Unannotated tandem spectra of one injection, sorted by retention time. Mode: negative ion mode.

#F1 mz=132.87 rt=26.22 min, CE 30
Mz = [132.87, 110.99, 63.57];
intensity = [100, 4, 4];

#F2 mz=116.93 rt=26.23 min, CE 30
Mz = [116.93, 104.71, 102.36, 99.93, 96.43, 91.89, 77.51, 60.18, 52.29];
intensity = [100, 6, 5, 24, 5, 5, 5, 5, 6];

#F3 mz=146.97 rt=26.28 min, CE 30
Mz = [146.99, 122.36, 90.60, 81.27, 69.00, 67.36, 61.99, 51.14];
intensity = [26, 8, 7, 8, 13, 7, 100, 8];

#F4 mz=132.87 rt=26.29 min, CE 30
Mz = [132.87, 115.72, 115.60, 111.39, 80.25, 57.92];
intensity = [100, 5, 4, 5, 4, 4];

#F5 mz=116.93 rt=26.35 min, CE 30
Mz = [116.93, 99.93, 84.84, 76.16, 58.50, 56.80];
intensity = [100, 24, 4, 4, 4, 5];

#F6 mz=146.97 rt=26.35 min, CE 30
Mz = [146.99, 130.20, 128.14, 115.10, 99.11, 72.83, 71.45, 69.00, 67.40, 61.99, 59.14, 55.31];
intensity = [21, 10, 9, 11, 10, 8, 10, 12, 9, 100, 10, 8];

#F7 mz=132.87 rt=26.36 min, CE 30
Mz = [132.87, 116.03, 85.69, 61.18, 52.33];
intensity = [100, 4, 5, 4, 4];

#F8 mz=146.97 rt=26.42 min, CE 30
Mz = [146.99, 134.28, 122.45, 109.29, 107.84, 99.49, 87.14, 69.00, 61.99];
intensity = [23, 8, 9, 9, 8, 8, 7, 11, 100];

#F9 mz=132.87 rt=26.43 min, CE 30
Mz = [132.87, 83.08, 78.78, 71.47, 71.13];
intensity = [100, 4, 4, 5, 4];

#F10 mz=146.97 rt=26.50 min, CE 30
Mz = [146.99, 117.95, 102.95, 93.92, 69.00, 61.99, 57.63, 51.39];
intensity = [19, 9, 15, 9, 12, 100, 7, 8];

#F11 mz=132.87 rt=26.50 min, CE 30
Mz = [132.87, 122.19, 113.00, 74.63, 72.68];
intensity = [100, 4, 5, 5, 5];

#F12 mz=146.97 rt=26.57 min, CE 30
Mz = [146.99, 133.88, 102.95, 102.12, 96.04, 79.40, 72.49, 61.99, 53.50];
intensity = [24, 8, 14, 9, 9, 8, 9, 100, 8];

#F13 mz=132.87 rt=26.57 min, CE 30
Mz = [132.87, 110.07, 67.51, 66.37, 65.53, 55.19, 50.57];
intensity = [100, 4, 4, 4, 4, 4, 4];

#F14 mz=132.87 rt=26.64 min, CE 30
Mz = [132.87, 125.89, 118.59, 109.31, 64.58, 61.40];
intensity = [100, 4, 4, 5, 4, 4];

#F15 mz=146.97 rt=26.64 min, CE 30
Mz = [146.99, 69.00, 61.99, 58.12, 51.47];
intensity = [19, 20, 100, 9, 9];

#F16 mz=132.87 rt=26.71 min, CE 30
Mz = [132.87, 131.01, 128.36, 122.33, 79.66, 60.98];
intensity = [100, 5, 5, 6, 5, 5];

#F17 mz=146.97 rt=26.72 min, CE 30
Mz = [146.99, 102.95, 72.50, 69.00, 61.99];
intensity = [15, 12, 7, 18, 100];

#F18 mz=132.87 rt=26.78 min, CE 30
Mz = [132.87, 77.66, 60.74, 57.46];
intensity = [100, 4, 4, 3];

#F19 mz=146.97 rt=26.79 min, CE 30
Mz = [146.99, 143.27, 106.63, 75.83, 71.78, 61.99];
intensity = [27, 12, 11, 9, 9, 100];

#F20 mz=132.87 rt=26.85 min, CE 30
Mz = [132.87, 121.33, 78.11, 64.61, 60.18, 55.76, 53.82];
intensity = [100, 5, 5, 4, 4, 4, 4];

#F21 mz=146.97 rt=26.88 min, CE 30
Mz = [146.99, 120.51, 71.38, 69.00, 66.25, 61.99, 56.24];
intensity = [20, 10, 10, 15, 11, 100, 8];

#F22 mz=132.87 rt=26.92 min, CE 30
Mz = [132.87, 119.64, 109.27, 70.43, 63.37, 56.30, 55.81];
intensity = [100, 4, 5, 5, 4, 4, 4];

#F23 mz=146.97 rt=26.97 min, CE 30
Mz = [146.99, 138.53, 69.54, 69.00, 61.99, 61.49];
intensity = [14, 10, 10, 11, 100, 9];

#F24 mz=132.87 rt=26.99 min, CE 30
Mz = [132.87, 118.51, 63.69, 62.50, 53.40];
intensity = [100, 4, 5, 5, 4];

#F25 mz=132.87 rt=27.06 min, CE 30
Mz = [132.87, 107.78, 104.03, 85.60, 71.07];
intensity = [100, 5, 5, 5, 5];

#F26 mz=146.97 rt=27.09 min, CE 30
Mz = [146.99, 133.76, 127.41, 113.07, 84.36, 73.10, 69.00, 68.71, 61.99, 53.90];
intensity = [33, 11, 10, 10, 11, 10, 19, 9, 100, 8];

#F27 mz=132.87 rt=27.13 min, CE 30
Mz = [132.87, 88.92, 62.18, 62.03];
intensity = [100, 4, 4, 4];

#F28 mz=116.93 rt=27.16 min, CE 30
Mz = [116.93, 99.93, 95.66, 88.82, 79.79, 54.74];
intensity = [100, 29, 6, 5, 5, 7];

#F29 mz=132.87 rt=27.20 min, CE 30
Mz = [132.87, 105.22, 103.45, 53.25];
intensity = [100, 5, 4, 5];

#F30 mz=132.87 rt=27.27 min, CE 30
Mz = [132.87, 107.64, 92.60, 78.68, 74.29, 67.59];
intensity = [100, 5, 5, 5, 5, 5];

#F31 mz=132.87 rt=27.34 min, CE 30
Mz = [132.87, 118.68, 91.51, 78.28, 58.03];
intensity = [100, 5, 5, 5, 4];

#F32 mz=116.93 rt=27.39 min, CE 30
Mz = [116.99, 116.93, 99.93, 56.18, 54.64];
intensity = [5, 100, 18, 6, 4];

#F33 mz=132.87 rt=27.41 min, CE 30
Mz = [132.87, 72.32, 56.20, 53.69, 50.78];
intensity = [100, 5, 6, 5, 5];

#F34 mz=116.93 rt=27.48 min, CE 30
Mz = [117.00, 116.93, 99.93, 98.47, 87.66, 86.42, 74.36, 73.19];
intensity = [7, 100, 22, 4, 5, 6, 4, 5];

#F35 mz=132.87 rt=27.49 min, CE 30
Mz = [132.87, 100.62, 83.88, 75.69, 67.98, 66.82, 58.80, 56.49];
intensity = [100, 5, 5, 5, 6, 6, 5, 4];

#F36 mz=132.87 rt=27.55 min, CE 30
Mz = [132.87, 102.66, 84.47, 81.57, 62.80, 51.85];
intensity = [100, 6, 5, 5, 5, 6];

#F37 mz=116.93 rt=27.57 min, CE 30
Mz = [116.93, 99.93, 89.06, 50.55];
intensity = [100, 29, 5, 5];

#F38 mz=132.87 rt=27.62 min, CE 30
Mz = [132.87, 128.55, 105.36, 82.00, 75.67, 62.94];
intensity = [100, 6, 6, 6, 5, 5];

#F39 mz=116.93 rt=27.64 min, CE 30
Mz = [117.00, 116.93, 99.93, 87.98, 83.43, 61.68, 51.37];
intensity = [8, 100, 32, 5, 5, 4, 4];

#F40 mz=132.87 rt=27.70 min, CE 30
Mz = [132.87, 82.66];
intensity = [100, 6];

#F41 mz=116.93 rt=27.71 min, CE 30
Mz = [116.99, 116.93, 99.93, 92.88, 82.89, 63.82, 63.09, 60.45, 57.95];
intensity = [7, 100, 25, 5, 4, 5, 6, 5, 4];

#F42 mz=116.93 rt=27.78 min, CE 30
Mz = [117.00, 116.93, 111.58, 101.35, 99.93, 69.05, 56.31];
intensity = [7, 100, 4, 4, 24, 4, 4];

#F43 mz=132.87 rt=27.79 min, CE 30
Mz = [132.87, 87.86, 59.35, 58.95, 58.68, 55.58, 53.47];
intensity = [100, 6, 6, 7, 7, 6, 6];

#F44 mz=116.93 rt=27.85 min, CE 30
Mz = [117.00, 116.93, 109.18, 99.93, 88.80, 67.44, 63.13];
intensity = [4, 100, 4, 21, 4, 4, 4];

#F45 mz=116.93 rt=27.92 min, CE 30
Mz = [116.93, 99.93, 98.75, 88.91, 61.58];
intensity = [100, 28, 4, 4, 4];

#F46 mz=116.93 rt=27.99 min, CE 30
Mz = [117.00, 116.93, 99.93, 62.38, 57.03];
intensity = [4, 100, 26, 4, 4];

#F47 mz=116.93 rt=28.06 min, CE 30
Mz = [116.93, 99.93, 96.95, 96.94, 90.29, 87.15, 79.67, 71.40];
intensity = [100, 26, 4, 3, 3, 4, 4, 3];

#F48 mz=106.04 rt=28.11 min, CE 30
Mz = [106.04, 106.03, 88.24, 69.84, 65.01, 63.16, 60.19];
intensity = [100, 20, 20, 20, 57, 19, 21];

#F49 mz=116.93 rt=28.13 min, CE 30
Mz = [117.00, 116.93, 99.93, 96.26, 81.31, 69.70];
intensity = [5, 100, 22, 3, 3, 3];

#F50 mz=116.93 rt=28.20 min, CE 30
Mz = [117.00, 116.93, 99.93, 71.75, 51.87];
intensity = [4, 100, 26, 4, 4];

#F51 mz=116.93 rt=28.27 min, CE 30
Mz = [116.93, 103.01, 100.27, 99.93, 73.03, 72.15, 68.70, 56.23, 52.89];
intensity = [100, 3, 4, 25, 3, 3, 3, 3, 3];

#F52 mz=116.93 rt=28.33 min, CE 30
Mz = [116.93, 103.75, 99.93, 70.09, 61.14];
intensity = [100, 3, 26, 4, 4];

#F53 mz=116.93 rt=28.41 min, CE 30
Mz = [116.99, 116.93, 99.93, 90.70, 86.99, 76.55, 70.22, 61.97];
intensity = [6, 100, 20, 3, 3, 3, 3, 3];

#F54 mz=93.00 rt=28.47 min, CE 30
Mz = [93.01, 93.00, 92.93, 53.60, 51.52];
intensity = [15, 100, 12, 11, 10];

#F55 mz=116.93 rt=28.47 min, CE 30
Mz = [116.93, 114.09, 99.93, 95.81, 73.32, 62.95, 53.86];
intensity = [100, 3, 25, 3, 3, 3, 3];

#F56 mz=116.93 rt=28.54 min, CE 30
Mz = [117.00, 116.93, 116.62, 114.83, 99.93, 62.20, 57.74, 52.69];
intensity = [4, 100, 4, 3, 23, 3, 3, 4];

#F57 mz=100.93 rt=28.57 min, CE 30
Mz = [100.93, 73.11, 57.75, 50.97];
intensity = [100, 20, 18, 19];

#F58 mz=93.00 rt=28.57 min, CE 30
Mz = [93.08, 93.01, 93.00, 92.93, 82.65, 78.71, 75.91, 73.23, 66.49, 65.01, 62.29, 59.35, 58.39];
intensity = [10, 23, 100, 10, 10, 9, 9, 9, 10, 13, 9, 8, 10];

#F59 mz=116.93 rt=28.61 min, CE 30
Mz = [116.99, 116.93, 104.15, 99.93, 75.74, 70.51, 51.56];
intensity = [6, 100, 3, 25, 3, 3, 3];

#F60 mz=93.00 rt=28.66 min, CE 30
Mz = [93.01, 93.00, 92.93, 65.01];
intensity = [15, 100, 16, 15];

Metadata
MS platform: Thermo Q Exactive HF hybrid Orbitrap
This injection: run type: pooled QC; material: HEK cells; chromatography: HILIC; XBridge BEH Amide (100 x 2.1mm,2.5um)
Title: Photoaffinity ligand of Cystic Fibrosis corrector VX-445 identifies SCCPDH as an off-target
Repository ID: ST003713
